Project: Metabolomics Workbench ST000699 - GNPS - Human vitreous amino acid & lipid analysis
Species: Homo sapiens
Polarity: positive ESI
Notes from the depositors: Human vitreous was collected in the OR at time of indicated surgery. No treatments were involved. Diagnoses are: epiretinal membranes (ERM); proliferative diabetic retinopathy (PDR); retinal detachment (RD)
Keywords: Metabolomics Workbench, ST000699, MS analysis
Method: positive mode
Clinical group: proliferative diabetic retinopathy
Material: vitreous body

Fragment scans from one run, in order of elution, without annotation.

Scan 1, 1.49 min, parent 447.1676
```text
57.073|13
83.053|17
147.120|29
158.996|10
159.079|13
165.034|13
177.028|30
215.144|22
223.050|28
259.014|55
267.162|230
279.120|38
285.173|139
327.186|138
327.208|35
335.043|26
345.196|50
387.193|21
387.215|21
391.113|40
447.169|999
```

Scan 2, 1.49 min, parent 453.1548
```text
120.997|17
307.159|67
333.188|133
349.213|14
453.160|999
```

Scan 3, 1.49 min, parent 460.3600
```text
57.075|57
119.090|160
127.114|84
133.068|286
135.088|109
141.050|59
159.109|47
233.115|57
249.111|118
255.149|100
271.191|407
281.153|42
291.170|64
293.171|43
299.184|108
299.218|999
327.255|419
355.284|450
378.173|291
383.195|171
419.181|431
425.229|283
443.319|210
```

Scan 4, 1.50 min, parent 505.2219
```text
59.062|368
59.076|65
223.050|56
279.117|118
370.191|55
393.056|56
425.152|107
449.118|140
456.249|218
505.218|999
```

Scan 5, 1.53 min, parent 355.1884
```text
57.071|113
59.062|63
119.084|148
127.112|92
159.116|408
199.077|153
251.053|86
255.165|195
273.181|999
321.275|194
355.188|153
```

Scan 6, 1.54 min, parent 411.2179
```text
59.064|557
59.070|432
95.052|111
133.101|625
307.144|999
411.217|809
```

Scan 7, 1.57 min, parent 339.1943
```text
98.975|64
133.065|478
158.995|137
189.127|999
256.965|155
274.981|44
```

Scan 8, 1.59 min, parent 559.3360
```text
59.062|225
90.062|18
119.083|20
134.086|29
177.116|29
373.225|48
498.959|28
542.175|14
542.208|43
559.342|999
```

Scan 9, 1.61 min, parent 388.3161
```text
59.063|728
89.059|45
129.054|108
371.221|216
371.309|278
388.315|999
```

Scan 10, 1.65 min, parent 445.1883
```text
73.047|20
159.078|19
175.047|30
205.038|44
223.051|91
257.028|49
279.106|38
296.990|66
297.118|13
297.129|39
298.946|40
389.128|231
428.221|32
445.192|999
```

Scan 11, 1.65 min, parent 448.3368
```text
89.066|76
133.086|85
161.083|74
177.117|90
199.125|45
225.043|85
243.156|70
340.205|329
348.718|165
348.735|96
431.210|999
```

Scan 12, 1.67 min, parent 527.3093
```text
59.061|107
59.073|27
113.098|162
327.191|26
467.189|238
527.305|999
```
